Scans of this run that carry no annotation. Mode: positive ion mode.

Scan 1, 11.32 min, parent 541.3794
217.087:32
234.085:32
275.145:34
282.282:63
349.262:42
505.357:32
522.527:26
539.330:72
539.374:100
539.423:58

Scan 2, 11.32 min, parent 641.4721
106.065:5
118.091:6
178.109:5
217.174:5
235.169:5
331.250:5
521.371:8
638.443:10
639.463:38
641.474:100

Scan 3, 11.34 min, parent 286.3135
85.103:9
139.111:8
162.100:13
182.048:8
191.162:8
198.092:15
228.133:10
261.892:10
284.317:11
286.313:100

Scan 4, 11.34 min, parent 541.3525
153.096:3
234.087:4
318.267:4
361.236:3
485.294:5
538.331:4
538.392:7
539.331:7
539.406:5
541.356:100

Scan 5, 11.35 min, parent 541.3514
276.165:2
305.219:2
386.309:4
485.278:4
525.388:2
538.385:5
539.315:3
539.343:3
539.407:4
541.353:100

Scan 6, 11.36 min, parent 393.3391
164.072:7
164.142:9
166.985:7
239.075:14
268.053:7
304.262:7
336.320:7
358.816:10
391.292:8
393.335:100

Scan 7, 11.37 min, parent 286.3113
83.084:8
85.100:21
113.135:6
215.898:6
221.863:6
246.044:7
263.895:6
269.318:10
284.291:15
286.314:100

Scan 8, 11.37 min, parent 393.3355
109.103:9
139.152:12
161.132:9
316.740:8
329.211:8
361.328:10
364.241:9
373.366:10
380.308:8
393.334:100

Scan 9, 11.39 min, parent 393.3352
136.045:10
138.089:12
172.112:9
189.157:11
190.001:11
257.182:14
285.258:12
377.349:11
391.350:10
393.337:100

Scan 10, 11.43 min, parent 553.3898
251.099:11
275.162:50
276.165:12
317.212:6
550.384:6
551.329:22
551.371:23
551.406:9
551.878:8
553.384:100

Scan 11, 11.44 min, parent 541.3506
175.074:3
204.088:1
234.089:5
300.297:3
538.318:7
538.386:2
539.290:2
539.367:2
539.415:2
541.353:100

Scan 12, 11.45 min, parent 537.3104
234.092:24
235.093:19
239.126:15
295.191:15
307.256:12
485.291:12
519.362:14
534.393:12
535.393:16
537.313:100

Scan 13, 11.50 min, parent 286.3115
98.075:11
154.998:6
186.066:9
213.147:11
251.915:8
253.902:9
279.905:7
284.305:23
284.808:13
286.308:100

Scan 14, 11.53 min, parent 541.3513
175.073:2
231.170:1
233.078:1
234.088:17
235.095:6
264.278:1
538.314:2
538.387:1
539.391:2
541.351:100

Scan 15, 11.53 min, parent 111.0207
88.004:20
97.010:100
100.016:46
101.951:17
106.018:91
109.007:32
111.021:77

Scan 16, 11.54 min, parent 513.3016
195.066:3
220.109:3
233.055:3
263.749:4
441.346:3
457.233:6
510.344:8
511.340:11
511.387:3
513.304:100

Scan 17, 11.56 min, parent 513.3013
149.132:5
202.100:10
243.141:4
252.087:4
264.937:4
457.243:8
458.241:8
510.324:6
511.327:7
513.302:100

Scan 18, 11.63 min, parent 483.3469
144.082:7
157.104:7
207.070:6
211.102:7
302.986:6
443.333:5
480.560:11
481.335:7
481.375:12
483.343:100

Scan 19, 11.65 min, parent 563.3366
123.119:7
307.273:8
543.469:10
547.439:7
560.391:18
560.469:17
560.511:11
561.406:22
561.495:29
563.337:100

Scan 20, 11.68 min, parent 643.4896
173.083:5
205.020:6
307.261:6
626.516:5
640.403:6
640.458:14
640.545:6
641.475:60
641.562:5
643.487:100

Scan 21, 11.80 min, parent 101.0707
88.505:8
101.070:100

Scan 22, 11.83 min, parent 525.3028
202.091:4
218.093:3
233.055:4
355.114:3
412.168:5
429.689:2
468.235:5
469.234:12
522.593:5
525.302:100

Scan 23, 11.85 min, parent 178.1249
94.900:9
119.049:19
134.087:9
178.127:100

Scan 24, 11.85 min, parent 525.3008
203.073:7
468.233:6
469.250:14
485.362:10
486.367:10
487.370:6
522.593:10
522.622:6
523.363:9
525.303:100

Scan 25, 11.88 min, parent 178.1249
94.068:12
119.050:16
125.087:7
135.904:5
135.932:7
136.052:8
136.089:6
162.106:7
178.124:100

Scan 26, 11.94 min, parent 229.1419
118.081:12
142.992:16
145.963:11
158.962:9
160.076:16
182.899:18
184.891:10
212.019:14
213.102:11
229.139:100

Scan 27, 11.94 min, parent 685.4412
184.077:8
263.179:4
643.288:13
660.032:4
682.466:8
682.551:4
683.483:20
683.525:14
683.564:6
685.441:100

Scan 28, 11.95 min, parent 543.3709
214.153:2
234.090:4
235.099:3
485.373:2
524.509:2
540.411:4
540.542:2
541.044:2
541.381:16
543.369:100

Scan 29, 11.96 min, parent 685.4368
137.104:8
173.083:6
184.070:7
299.144:4
331.272:8
643.294:6
682.477:8
683.485:13
683.519:17
685.438:100

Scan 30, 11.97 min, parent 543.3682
175.075:4
263.168:3
331.271:3
362.771:3
540.387:4
540.416:5
541.325:3
541.387:25
541.454:3
543.368:100

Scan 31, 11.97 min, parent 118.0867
116.970:16
117.016:6
117.961:17
117.981:6
118.086:100

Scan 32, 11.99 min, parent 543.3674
145.067:3
189.171:3
234.090:5
235.102:4
402.321:3
540.359:3
540.418:4
541.390:29
541.445:6
543.365:100

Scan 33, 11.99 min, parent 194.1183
120.083:19
135.042:14
152.933:10
176.125:7
194.121:100

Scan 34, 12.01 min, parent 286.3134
83.089:11
99.118:11
167.146:14
195.994:12
201.099:10
202.902:11
251.917:11
261.894:14
279.903:15
286.312:100

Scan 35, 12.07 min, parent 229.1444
80.945:6
119.976:10
120.983:6
165.964:9
184.891:18
186.982:11
229.143:100

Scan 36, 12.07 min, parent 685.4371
184.077:11
223.137:5
391.297:3
395.262:4
667.493:4
682.467:5
682.539:7
683.490:20
683.542:15
685.437:100

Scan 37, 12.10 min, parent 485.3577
299.167:2
326.298:3
377.258:2
468.314:3
469.324:2
482.378:2
482.461:3
483.345:55
483.398:3
485.361:100

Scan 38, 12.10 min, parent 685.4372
184.075:4
222.230:4
265.273:5
345.231:3
415.145:3
665.466:5
682.485:6
683.487:15
683.566:12
685.437:100

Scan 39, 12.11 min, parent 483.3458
161.072:1
217.049:2
327.274:1
437.345:4
468.324:8
469.315:2
480.558:1
481.330:3
481.554:2
483.345:100

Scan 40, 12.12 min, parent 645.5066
279.225:4
307.255:4
435.346:5
440.353:5
445.370:4
599.461:4
642.482:45
643.070:4
643.488:68
645.504:100

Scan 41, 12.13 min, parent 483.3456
217.046:2
239.240:1
437.337:3
438.336:2
468.328:3
469.321:2
480.545:1
481.336:1
481.367:1
483.345:100

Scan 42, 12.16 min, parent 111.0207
88.006:25
97.010:100
98.006:56
100.014:55
106.907:14
107.014:54

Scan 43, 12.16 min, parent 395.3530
174.016:7
205.042:7
256.874:8
261.134:7
321.338:11
327.693:8
377.218:7
377.350:7
393.289:8
395.348:100

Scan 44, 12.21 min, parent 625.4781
96.089:3
136.124:5
275.169:4
312.322:5
330.247:4
363.225:4
609.579:5
622.448:4
623.464:27
625.479:100

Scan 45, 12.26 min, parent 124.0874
80.048:2
124.088:100

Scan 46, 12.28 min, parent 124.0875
122.096:1
124.088:100

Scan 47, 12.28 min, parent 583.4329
107.085:3
264.281:4
276.173:4
282.282:4
527.359:4
547.485:4
580.378:6
580.451:5
581.418:40
583.434:100

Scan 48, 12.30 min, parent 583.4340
169.096:2
189.110:2
274.153:2
345.238:2
564.533:3
565.540:3
580.434:3
581.369:6
581.416:32
583.434:100

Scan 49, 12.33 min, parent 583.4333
252.270:7
264.270:39
265.272:7
282.282:6
527.371:4
564.532:18
565.538:14
566.493:4
581.418:26
583.432:100

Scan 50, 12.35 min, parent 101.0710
88.503:5
101.070:100

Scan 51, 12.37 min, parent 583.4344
131.089:3
218.085:3
252.270:4
264.273:20
282.275:4
564.537:23
565.540:6
581.348:4
581.420:27
583.433:100

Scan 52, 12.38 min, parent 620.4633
81.066:18
226.221:24
257.212:100
258.212:26
269.119:20
364.263:51
617.414:38
617.475:84
618.492:40
620.458:89

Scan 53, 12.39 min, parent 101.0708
98.007:9
101.071:100

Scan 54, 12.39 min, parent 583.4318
189.092:5
221.233:4
264.269:25
527.362:3
546.503:5
564.538:15
565.538:4
580.442:9
581.420:44
583.435:100

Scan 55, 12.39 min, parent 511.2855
142.910:7
142.939:100
205.090:8
263.200:9
459.351:9
490.479:8
508.547:13
509.272:8
509.392:7
511.282:24

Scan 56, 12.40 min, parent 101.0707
98.176:6
101.071:100

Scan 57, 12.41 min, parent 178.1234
119.045:11
132.962:5
137.928:7
150.100:6
162.088:7
178.126:100

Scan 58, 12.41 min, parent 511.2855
142.940:100
160.950:7
300.297:10
319.274:15
459.341:10
508.379:7
508.588:7
509.363:7
509.552:8
511.280:36

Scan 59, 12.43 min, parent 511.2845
107.083:9
142.939:100
160.949:15
204.990:10
279.235:11
319.267:17
459.341:13
508.580:13
509.332:11
511.277:37

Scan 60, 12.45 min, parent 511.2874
142.939:100
160.952:9
226.274:9
282.286:10
319.267:10
371.150:18
413.260:7
508.565:16
509.364:11
511.288:19

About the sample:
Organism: Mus musculus
Instrument: maXis
Material: feces
Health: NASH, obese, no b or t cells
Strain: C57Bl/6
Antibiotics: none
Method: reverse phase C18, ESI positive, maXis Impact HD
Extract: ethanol-water (9:1)
Treatment: high-fat diet
Time: 11 months
Genotype: Rag1 knockout
Title: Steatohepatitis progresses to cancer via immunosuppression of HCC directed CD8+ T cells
